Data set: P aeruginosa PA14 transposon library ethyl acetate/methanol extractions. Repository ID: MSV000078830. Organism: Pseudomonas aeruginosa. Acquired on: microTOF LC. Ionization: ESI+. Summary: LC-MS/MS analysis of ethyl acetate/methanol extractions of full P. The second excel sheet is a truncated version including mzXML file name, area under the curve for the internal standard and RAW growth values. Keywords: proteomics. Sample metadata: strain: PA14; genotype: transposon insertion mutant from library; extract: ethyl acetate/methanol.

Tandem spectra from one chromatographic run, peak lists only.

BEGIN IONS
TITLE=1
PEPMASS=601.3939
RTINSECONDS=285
162.0547 32
286.2104 35
288.1932 127
312.2018 61
313.2395 37
314.2126 999
315.2142 291
316.2209 31
END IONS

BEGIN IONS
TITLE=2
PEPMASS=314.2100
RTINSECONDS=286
146.0597 93
159.0672 332
172.0760 220
175.0624 318
184.0753 179
188.0693 142
198.0904 144
296.2003 91
312.2270 157
314.2127 999
END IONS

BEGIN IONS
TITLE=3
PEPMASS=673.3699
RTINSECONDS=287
197.0328 114
211.1293 320
315.1036 775
316.0989 117
333.1144 238
333.7782 121
381.2596 999
382.2564 203
503.2482 193
527.3217 214
END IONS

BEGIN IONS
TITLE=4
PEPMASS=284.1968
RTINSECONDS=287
146.0597 194
159.0667 60
174.0552 95
175.0632 379
186.0553 999
187.0592 102
188.0700 188
200.0725 99
201.0787 55
202.0859 116
END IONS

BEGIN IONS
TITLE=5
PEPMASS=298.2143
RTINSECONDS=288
159.0664 251
160.0728 43
172.0748 303
173.0787 57
184.0749 174
185.0797 126
186.0895 45
210.0943 31
296.1982 80
298.2169 999
END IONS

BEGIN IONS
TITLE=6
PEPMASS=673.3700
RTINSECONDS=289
211.1315 151
221.1341 129
226.1576 104
315.1072 506
333.1148 204
381.2622 773
382.2570 251
527.3161 342
528.2999 176
673.3784 999
END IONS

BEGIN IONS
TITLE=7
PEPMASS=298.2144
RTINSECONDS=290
159.0657 311
160.0687 40
172.0752 248
173.0814 53
184.0746 345
185.0816 129
186.0903 67
198.0909 59
296.1982 33
298.2174 999
END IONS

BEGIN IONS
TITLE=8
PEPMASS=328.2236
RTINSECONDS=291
146.0306 167
159.0637 315
160.0709 310
172.0768 136
175.0602 205
184.0692 174
188.0698 195
197.0862 129
200.0773 167
328.2264 999
END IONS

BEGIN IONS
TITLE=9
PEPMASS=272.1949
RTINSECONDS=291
158.0592 141
159.0646 999
172.0743 664
174.0557 150
175.0620 634
184.0775 422
185.0757 647
186.0558 299
200.1090 154
270.1873 792
END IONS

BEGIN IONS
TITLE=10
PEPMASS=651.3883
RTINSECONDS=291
111.1185 78
129.0541 88
135.1076 90
136.1152 81
153.1250 980
154.1265 81
163.1454 81
171.1374 999
172.1404 293
257.1035 160
END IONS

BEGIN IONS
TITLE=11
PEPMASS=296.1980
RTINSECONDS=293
159.0674 605
172.0743 504
173.0801 85
183.0646 81
184.0751 999
185.0814 556
186.0895 227
198.0874 178
210.0902 316
296.2013 406
END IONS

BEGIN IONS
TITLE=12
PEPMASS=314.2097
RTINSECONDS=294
158.0581 87
159.0668 363
162.0554 123
172.0751 154
175.0615 270
184.0757 149
188.0710 112
198.0910 302
312.2285 150
314.2121 999
END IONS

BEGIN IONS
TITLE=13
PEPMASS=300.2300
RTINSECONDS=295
159.0661 291
160.0711 33
172.0749 214
173.0788 41
184.0750 186
185.0821 101
186.0903 58
198.0887 27
298.2177 469
300.2328 999
END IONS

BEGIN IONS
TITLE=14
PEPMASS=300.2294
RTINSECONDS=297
159.0678 239
160.0737 34
168.0815 31
172.0751 152
184.0764 153
185.0824 82
186.0901 41
198.0926 25
298.2183 455
300.2330 999
END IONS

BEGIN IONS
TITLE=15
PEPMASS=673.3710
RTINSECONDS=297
204.0278 87
288.1922 102
315.1049 590
316.1209 89
333.1177 135
381.2613 557
382.2663 247
503.2413 168
527.3192 274
673.3768 999
END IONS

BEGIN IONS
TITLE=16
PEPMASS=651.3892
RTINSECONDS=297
107.0842 64
129.0562 64
135.1178 211
153.1275 684
154.1299 135
171.1376 999
172.1405 112
181.1604 67
189.1493 229
239.0916 107
END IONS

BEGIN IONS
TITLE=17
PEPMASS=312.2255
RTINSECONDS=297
159.0670 999
160.0729 171
172.0739 532
173.0814 103
174.0547 161
175.0625 279
186.0888 153
188.0693 225
198.0888 118
310.2188 148
END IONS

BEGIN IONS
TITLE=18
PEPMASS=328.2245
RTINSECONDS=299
158.0587 277
159.0686 795
172.0756 764
175.0648 217
176.0689 170
184.0745 258
202.0853 211
310.2203 160
326.2465 627
328.2291 999
END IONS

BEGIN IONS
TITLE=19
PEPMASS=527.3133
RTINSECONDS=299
187.0614 88
211.1304 309
260.2322 75
270.1133 65
273.0440 90
357.1926 459
358.1929 133
381.2649 700
382.2715 116
527.3184 999
END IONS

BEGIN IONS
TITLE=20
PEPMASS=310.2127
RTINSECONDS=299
159.0678 654
160.0746 180
172.0777 446
174.0530 157
175.0651 172
183.0685 151
184.0751 492
188.0725 373
196.0719 176
310.2155 999
END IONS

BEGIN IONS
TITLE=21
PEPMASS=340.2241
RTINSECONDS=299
159.0656 210
172.0723 135
186.0798 187
198.0951 299
201.0752 135
223.9394 191
228.1368 262
240.2214 165
252.1319 146
340.2245 999
END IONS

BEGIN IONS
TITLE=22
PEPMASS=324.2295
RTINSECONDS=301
159.0665 224
160.0733 102
172.0738 521
173.0815 103
184.0739 323
185.0813 89
196.0769 79
198.0931 408
199.0943 156
324.2316 999
END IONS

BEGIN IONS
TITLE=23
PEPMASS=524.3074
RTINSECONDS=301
153.1245 375
171.1340 297
211.1283 910
263.0367 452
298.2138 285
357.1964 916
373.2161 303
381.2623 999
415.2391 309
433.2369 297
END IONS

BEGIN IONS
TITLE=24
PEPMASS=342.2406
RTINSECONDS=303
159.0677 203
160.0693 61
172.0744 155
184.0733 78
186.0894 111
196.0786 64
198.0893 67
244.1304 59
340.2301 211
342.2430 999
END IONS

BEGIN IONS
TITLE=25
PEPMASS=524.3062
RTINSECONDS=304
153.1255 160
171.1401 290
211.1288 631
227.0981 172
245.0368 193
263.1152 190
316.2328 225
357.1840 617
381.2621 999
397.2185 160
END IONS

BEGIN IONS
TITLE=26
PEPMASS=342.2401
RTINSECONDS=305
159.0661 386
172.0768 240
175.0590 94
176.0719 83
184.0760 149
185.0864 117
198.0919 140
324.2327 92
340.2282 330
342.2428 999
END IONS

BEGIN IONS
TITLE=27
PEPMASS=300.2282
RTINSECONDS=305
146.0591 67
159.0673 763
160.0753 132
172.0765 434
173.0822 130
184.0761 382
185.0791 173
186.0840 95
214.0860 78
298.2168 999
END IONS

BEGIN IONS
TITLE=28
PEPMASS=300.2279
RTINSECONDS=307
159.0692 189
160.0767 53
172.0748 249
173.0809 56
184.0787 202
185.0829 117
186.0832 61
188.0710 67
298.2180 497
300.2318 999
END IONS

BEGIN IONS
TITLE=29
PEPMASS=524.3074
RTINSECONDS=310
85.0254 199
153.1292 328
171.1371 244
211.1306 945
245.0326 196
263.0540 178
305.1233 340
357.1877 777
381.2607 999
409.1738 385
END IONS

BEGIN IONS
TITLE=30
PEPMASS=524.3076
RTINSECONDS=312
153.1308 138
169.0437 204
185.0091 144
211.1328 423
245.0316 190
245.1115 138
263.1128 201
287.1159 128
357.1879 858
381.2592 999
END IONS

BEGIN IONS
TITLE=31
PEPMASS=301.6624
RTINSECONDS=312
84.0760 228
85.0254 228
98.9728 248
113.9655 248
123.0184 261
139.9819 215
159.0681 385
172.0773 431
175.0604 999
185.0838 340
END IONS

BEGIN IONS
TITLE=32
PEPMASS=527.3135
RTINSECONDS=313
177.1101 51
211.1311 504
263.1231 57
264.1227 53
305.1239 67
357.1891 478
358.1888 134
381.2612 773
382.2615 197
527.3190 999
END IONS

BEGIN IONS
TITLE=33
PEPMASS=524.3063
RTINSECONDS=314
153.1273 279
185.0090 217
211.1286 893
221.1024 217
245.0355 242
263.0512 206
287.1206 250
357.1926 874
381.2645 999
410.1831 217
END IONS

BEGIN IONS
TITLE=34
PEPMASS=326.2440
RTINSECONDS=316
159.0690 214
160.0705 124
172.0737 172
184.0711 83
186.0887 85
190.0302 152
198.0900 341
199.0948 73
324.2267 464
326.2464 999
END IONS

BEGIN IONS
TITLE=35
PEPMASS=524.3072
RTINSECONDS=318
153.1293 321
171.1391 357
211.1309 917
263.0460 300
263.1195 373
305.1248 276
317.1270 347
357.1872 782
381.2612 999
409.1740 312
END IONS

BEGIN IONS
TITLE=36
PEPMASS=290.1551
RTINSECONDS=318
175.0609 306
176.0665 46
185.0376 44
188.0689 87
189.0740 44
221.1062 32
227.0974 56
245.1116 50
263.1135 42
288.1973 999
END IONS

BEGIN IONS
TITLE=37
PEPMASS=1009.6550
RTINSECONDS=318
135.1158 61
153.1274 527
154.1300 44
171.1385 999
172.1393 96
189.1482 252
239.0918 49
293.1232 103
341.2689 102
359.2797 144
END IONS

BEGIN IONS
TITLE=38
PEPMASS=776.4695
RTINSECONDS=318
85.0267 131
129.0506 146
245.0323 197
287.1273 133
373.1548 135
451.2811 256
543.2839 354
544.2820 125
561.2952 999
562.3032 192
END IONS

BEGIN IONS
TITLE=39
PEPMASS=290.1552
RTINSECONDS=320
147.0649 33
175.0618 169
176.0642 63
187.0587 32
188.0685 60
288.1956 999
END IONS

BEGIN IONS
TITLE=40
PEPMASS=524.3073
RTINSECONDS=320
135.1084 202
153.1248 417
171.1469 188
184.9917 188
211.1309 633
245.1044 235
287.1044 263
357.1858 661
381.2616 999
415.2439 258
END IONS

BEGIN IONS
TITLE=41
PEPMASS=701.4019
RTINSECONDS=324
71.0476 83
169.0498 83
315.1062 530
333.1205 92
357.1887 86
409.2920 609
410.2927 161
503.2433 208
555.3467 190
701.4075 999
END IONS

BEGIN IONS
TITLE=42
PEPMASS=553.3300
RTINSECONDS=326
169.0435 158
211.1312 502
212.1314 150
268.1573 120
357.1905 510
407.2761 780
408.2753 145
409.2835 168
534.3425 125
553.3372 999
END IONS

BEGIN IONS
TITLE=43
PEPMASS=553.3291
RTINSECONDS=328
205.0940 91
211.1306 267
212.1368 93
287.1165 91
317.1319 112
357.1878 428
358.1935 89
407.2762 407
408.2908 131
553.3372 999
END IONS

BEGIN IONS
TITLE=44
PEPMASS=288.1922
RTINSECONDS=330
147.0661 58
174.0568 43
175.0620 303
176.0700 90
186.0565 228
187.0602 61
188.0677 164
189.0723 41
286.1810 330
288.1961 999
END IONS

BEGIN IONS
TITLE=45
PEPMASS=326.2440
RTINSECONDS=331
81.0011 163
151.0051 159
159.0688 999
172.0703 525
184.0729 490
185.0798 418
186.0845 299
190.0314 330
227.0921 203
324.2251 251
END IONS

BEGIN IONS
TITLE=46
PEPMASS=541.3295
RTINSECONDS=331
186.0421 83
211.1301 293
225.1478 193
283.2634 112
340.3267 177
371.2061 145
395.2742 411
396.2747 129
477.8800 95
541.3345 999
END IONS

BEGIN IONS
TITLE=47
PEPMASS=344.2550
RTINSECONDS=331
159.0635 162
162.0441 94
172.0738 100
174.0526 65
175.0602 72
188.0708 71
245.1161 56
326.2361 70
342.2455 312
344.2567 999
END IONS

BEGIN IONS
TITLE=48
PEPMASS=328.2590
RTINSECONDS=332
159.0694 192
172.0721 146
185.0782 142
190.0282 61
209.0816 57
237.1222 57
245.1150 55
326.2484 471
326.3843 73
328.2623 999
END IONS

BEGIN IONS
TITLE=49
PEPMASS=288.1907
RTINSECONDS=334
146.0580 151
159.0706 110
172.0772 105
174.0555 115
175.0611 999
186.0562 567
187.0595 118
188.0697 274
201.0759 105
286.1802 803
END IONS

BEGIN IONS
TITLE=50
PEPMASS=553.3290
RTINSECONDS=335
169.0462 141
187.0587 146
211.1306 621
263.0404 118
313.0971 165
357.1837 999
358.1885 353
407.2751 663
409.2942 319
465.2628 120
END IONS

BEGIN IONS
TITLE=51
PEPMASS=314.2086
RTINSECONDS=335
146.0573 225
147.0653 207
172.0739 153
172.2077 143
174.0528 175
175.0622 999
181.1026 132
188.0684 321
189.0756 221
312.3591 278
END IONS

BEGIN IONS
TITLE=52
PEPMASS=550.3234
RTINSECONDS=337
158.9956 166
177.0073 181
181.1537 159
211.1300 672
263.1174 161
317.1268 273
357.1888 999
391.1576 159
407.2781 768
409.1831 206
END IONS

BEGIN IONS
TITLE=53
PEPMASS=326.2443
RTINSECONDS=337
159.0659 229
172.0745 173
184.0749 259
185.0802 81
186.0895 103
191.0211 55
253.1021 62
273.1298 64
324.2282 57
326.2473 999
END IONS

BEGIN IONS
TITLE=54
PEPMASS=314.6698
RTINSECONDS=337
146.0540 305
147.0624 228
159.0760 170
161.0690 166
174.0525 202
175.0618 999
176.0634 233
186.0577 332
202.0840 193
312.3687 511
END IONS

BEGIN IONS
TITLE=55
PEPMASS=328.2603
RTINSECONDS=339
85.0312 51
109.0255 53
159.0689 74
172.0722 151
185.0755 68
227.0977 52
255.1252 63
291.1481 53
326.2419 184
328.2649 999
END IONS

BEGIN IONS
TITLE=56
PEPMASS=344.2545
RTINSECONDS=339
130.0616 43
158.0566 82
159.0673 197
162.0542 63
172.0794 134
176.0682 46
186.0932 59
188.0702 54
342.2369 131
344.2589 999
END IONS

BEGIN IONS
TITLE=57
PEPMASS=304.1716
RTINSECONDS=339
115.9747 130
147.0677 190
171.0383 112
175.0636 999
200.0817 134
214.0805 119
231.0047 134
245.1036 276
255.1259 127
271.1299 127
END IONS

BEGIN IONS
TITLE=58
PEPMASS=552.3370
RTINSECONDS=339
169.0435 272
199.1658 228
211.1312 705
237.1548 237
357.1858 999
383.2115 451
385.2306 245
407.2704 600
408.2776 307
409.2841 828
END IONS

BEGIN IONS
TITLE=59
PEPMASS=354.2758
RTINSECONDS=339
147.1218 53
159.0649 98
172.0747 297
173.0868 39
186.0877 105
199.0959 49
200.1135 43
242.1513 33
352.2572 131
354.2795 999
END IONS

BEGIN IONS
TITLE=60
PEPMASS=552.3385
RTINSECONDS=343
158.9949 233
181.1711 189
211.1297 662
239.1604 288
255.1197 192
340.3191 405
357.1894 893
385.2166 306
409.2875 999
443.2505 247
END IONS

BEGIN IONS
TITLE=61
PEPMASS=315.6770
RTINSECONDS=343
146.0585 220
159.0682 232
174.0527 390
175.0599 999
186.0548 178
188.0728 551
197.0866 145
253.1245 182
296.3452 182
313.3661 170
END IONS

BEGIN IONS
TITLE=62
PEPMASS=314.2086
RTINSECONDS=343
146.0594 137
147.0679 148
175.0645 377
187.0522 89
203.0145 77
226.0940 86
227.0884 89
296.3342 124
312.3604 434
314.2133 999
END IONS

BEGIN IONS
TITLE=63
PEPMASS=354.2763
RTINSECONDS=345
159.0665 70
160.0763 35
172.0755 286
173.0806 59
184.0763 35
186.0877 80
228.1392 37
229.1391 33
352.2650 52
354.2805 999
END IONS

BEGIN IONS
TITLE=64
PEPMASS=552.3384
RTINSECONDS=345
85.0301 313
158.9959 253
211.1295 521
227.0885 249
239.1597 393
340.3199 341
357.1869 999
385.2178 389
409.2979 799
413.2112 305
END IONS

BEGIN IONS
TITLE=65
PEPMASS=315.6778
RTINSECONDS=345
147.0654 205
160.0827 211
170.0563 236
172.1073 211
175.0610 999
176.0600 205
186.0556 540
188.0719 639
189.0802 397
203.1005 205
END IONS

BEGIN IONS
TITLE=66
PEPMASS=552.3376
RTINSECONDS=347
135.1214 237
208.0538 147
211.1314 507
239.1609 244
357.1921 510
385.2147 546
409.2949 999
411.2097 172
443.2700 180
512.6002 194
END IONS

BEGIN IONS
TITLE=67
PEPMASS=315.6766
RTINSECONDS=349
146.0598 897
147.0605 410
159.0610 448
172.0738 538
175.0608 999
186.0509 628
188.0663 461
202.0823 423
231.0437 564
296.2025 372
END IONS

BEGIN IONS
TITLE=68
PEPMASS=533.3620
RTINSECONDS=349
97.0672 73
135.1169 227
153.1263 999
154.1277 84
163.1475 798
164.1510 84
171.1384 466
181.1580 740
182.1628 107
199.1715 376
END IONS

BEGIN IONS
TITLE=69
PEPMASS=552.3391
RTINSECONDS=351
153.1236 237
158.9955 320
181.1608 430
203.0183 246
211.1312 557
239.1653 283
263.0477 302
357.1877 787
385.2213 314
409.2930 999
END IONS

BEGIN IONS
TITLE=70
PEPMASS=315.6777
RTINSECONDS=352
126.9731 227
147.0692 607
175.0606 999
176.0661 748
184.0995 215
186.0733 239
188.0677 405
283.1088 221
312.3618 196
313.3517 215
END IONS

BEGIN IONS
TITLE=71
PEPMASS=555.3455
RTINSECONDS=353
169.0449 316
211.1307 565
239.1658 363
300.1338 254
340.3282 283
357.1873 551
385.2189 377
409.2926 999
410.2934 509
537.3560 236
END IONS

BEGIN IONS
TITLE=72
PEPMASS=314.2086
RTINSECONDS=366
174.0560 118
175.0587 513
186.0506 188
188.0732 183
202.0894 83
208.9831 80
210.0903 80
211.0985 93
312.1945 90
314.2077 999
END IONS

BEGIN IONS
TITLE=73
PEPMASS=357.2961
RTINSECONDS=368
133.1075 175
166.1553 188
169.1761 162
183.0805 208
184.1774 214
199.1048 208
204.9666 175
209.1951 182
339.2841 246
357.2974 999
END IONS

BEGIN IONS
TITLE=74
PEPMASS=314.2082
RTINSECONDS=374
146.0645 120
147.0600 145
162.0447 109
175.0592 373
176.0653 170
184.0751 139
185.9812 134
186.0627 134
188.0665 228
314.2108 999
END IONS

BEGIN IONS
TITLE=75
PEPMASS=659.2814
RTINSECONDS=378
142.9382 743
317.2303 512
331.9983 666
338.0182 717
376.1389 743
398.2874 666
464.1842 564
583.2465 999
599.8740 820
END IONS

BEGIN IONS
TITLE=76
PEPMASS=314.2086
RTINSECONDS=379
146.0544 109
159.0678 260
172.0729 92
175.0607 380
175.9834 98
188.0728 103
203.0909 131
286.1844 92
312.1966 109
314.2105 999
END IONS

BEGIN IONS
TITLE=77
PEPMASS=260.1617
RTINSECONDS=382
130.0658 44
133.0412 39
146.0618 67
147.0664 92
162.0524 40
175.0629 388
176.0644 86
186.0604 102
188.0755 63
260.1644 999
END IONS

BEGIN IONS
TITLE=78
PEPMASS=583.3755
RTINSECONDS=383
239.1618 414
272.1906 114
286.1805 132
296.2018 116
368.3611 104
385.2247 392
386.2188 104
437.3189 514
438.3322 130
583.3781 999
END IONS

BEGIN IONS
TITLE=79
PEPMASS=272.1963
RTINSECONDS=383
119.0562 176
159.0631 423
172.0709 470
173.0847 137
175.0629 212
183.0717 129
184.0748 439
185.0827 243
201.0612 168
270.1824 999
END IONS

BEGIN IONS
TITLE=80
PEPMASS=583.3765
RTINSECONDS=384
169.0434 150
239.1590 150
270.1792 246
286.1815 187
296.1976 120
324.2310 115
385.2174 323
437.3187 478
466.2816 104
583.3821 999
END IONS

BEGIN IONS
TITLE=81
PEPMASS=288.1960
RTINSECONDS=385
146.0556 155
147.0644 147
158.0584 133
175.0616 995
184.0766 141
186.0552 639
187.0593 202
188.0696 145
272.2048 179
286.1796 999
END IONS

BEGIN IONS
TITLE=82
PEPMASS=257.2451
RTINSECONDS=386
83.0387 151
147.0753 164
158.0725 151
159.0598 217
172.0734 177
175.0608 999
198.1013 204
200.1043 171
202.0839 197
214.1284 191
END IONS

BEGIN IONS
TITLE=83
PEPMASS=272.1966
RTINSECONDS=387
131.0709 102
159.0648 649
168.0834 144
172.0742 256
173.0839 162
175.0624 165
184.0713 559
185.0830 280
270.1863 468
272.1996 999
END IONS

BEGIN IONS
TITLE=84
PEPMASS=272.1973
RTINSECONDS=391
127.1097 44
159.0662 485
172.0750 156
173.0822 84
175.0801 57
184.0716 148
185.0855 125
186.0808 95
270.1864 307
272.2000 999
END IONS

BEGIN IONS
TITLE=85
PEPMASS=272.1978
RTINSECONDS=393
159.0677 211
172.0760 208
184.0746 242
185.0818 84
186.0831 67
188.0731 109
199.0687 62
241.1701 69
270.1813 308
272.1995 999
END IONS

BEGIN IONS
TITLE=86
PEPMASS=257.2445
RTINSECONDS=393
146.0620 379
147.0662 583
159.0598 394
168.0834 235
172.0818 235
175.0617 999
176.0680 280
184.0735 220
186.0569 431
206.9515 295
END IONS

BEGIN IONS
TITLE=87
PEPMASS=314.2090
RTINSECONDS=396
119.0837 77
159.0661 371
172.0788 136
174.0646 84
175.0622 247
176.0636 158
186.0889 82
188.0691 203
297.3432 87
314.2101 999
END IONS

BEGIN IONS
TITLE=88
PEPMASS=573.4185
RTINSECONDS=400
146.0566 314
175.0610 594
176.0764 289
260.1593 289
286.1761 421
288.1958 999
326.1473 281
421.2392 289
456.2803 289
569.3304 297
END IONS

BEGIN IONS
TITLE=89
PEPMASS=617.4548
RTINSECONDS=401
123.1242 71
197.0861 104
219.1664 79
233.0726 58
245.1159 81
308.1122 58
313.9803 56
501.4612 74
590.4041 56
617.4561 999
END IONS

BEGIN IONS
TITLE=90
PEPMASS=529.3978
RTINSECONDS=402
160.0420 114
183.1493 66
258.1482 80
285.1393 77
302.1443 82
319.1063 72
404.3783 77
466.1639 88
527.5270 109
529.4057 999
END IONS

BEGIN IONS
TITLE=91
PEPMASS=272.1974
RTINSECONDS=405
145.0645 59
159.0666 329
168.0750 64
172.0765 164
175.0611 202
184.0768 311
185.0841 218
212.1090 88
270.1820 295
272.1981 999
END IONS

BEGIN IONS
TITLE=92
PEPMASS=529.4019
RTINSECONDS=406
112.0408 91
160.0097 95
189.1234 99
216.1102 133
262.1783 103
393.3034 99
405.1732 99
411.2776 103
525.8737 106
529.4048 999
END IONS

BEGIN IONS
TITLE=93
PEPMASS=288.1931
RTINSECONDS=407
159.0651 102
162.0573 54
175.0607 477
176.0661 89
184.0695 59
186.0544 261
188.0696 176
189.0733 74
286.1783 499
288.1950 999
END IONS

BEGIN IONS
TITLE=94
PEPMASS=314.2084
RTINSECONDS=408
146.0585 206
172.0777 130
175.0614 252
186.0505 180
188.0714 310
198.0914 122
202.2469 139
213.0663 101
272.8219 122
314.2120 999
END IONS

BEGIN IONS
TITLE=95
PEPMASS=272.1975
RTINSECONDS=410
159.0677 490
172.0735 174
174.0861 75
175.0608 125
184.0727 367
185.0801 329
186.0840 170
198.0888 198
270.1882 341
272.2011 999
END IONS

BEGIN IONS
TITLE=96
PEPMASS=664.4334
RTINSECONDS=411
159.0761 70
218.0736 74
240.2310 70
255.0956 67
288.1617 81
353.6890 67
438.1654 81
505.3809 74
527.3817 63
664.4377 999
END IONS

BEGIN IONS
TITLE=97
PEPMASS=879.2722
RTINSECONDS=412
116.0515 75
172.1144 252
173.1185 32
286.0358 56
471.1067 999
472.1071 199
473.1029 493
474.1079 69
END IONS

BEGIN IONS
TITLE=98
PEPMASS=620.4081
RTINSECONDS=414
144.0685 74
151.0677 55
159.0600 54
164.0995 70
166.0897 68
270.1966 48
547.9692 74
576.3797 52
617.4669 50
620.4127 999
END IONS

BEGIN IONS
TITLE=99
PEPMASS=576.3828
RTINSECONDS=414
166.0897 92
177.1064 62
188.0996 76
261.2507 62
279.6981 68
420.2332 70
421.2400 154
446.2395 82
534.3427 90
576.3885 999
END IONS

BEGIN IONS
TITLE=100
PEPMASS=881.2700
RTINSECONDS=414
116.0510 123
128.1436 52
172.1150 199
286.0368 80
288.0288 50
471.1047 999
472.1049 290
473.1028 585
474.1068 160
475.1039 49
END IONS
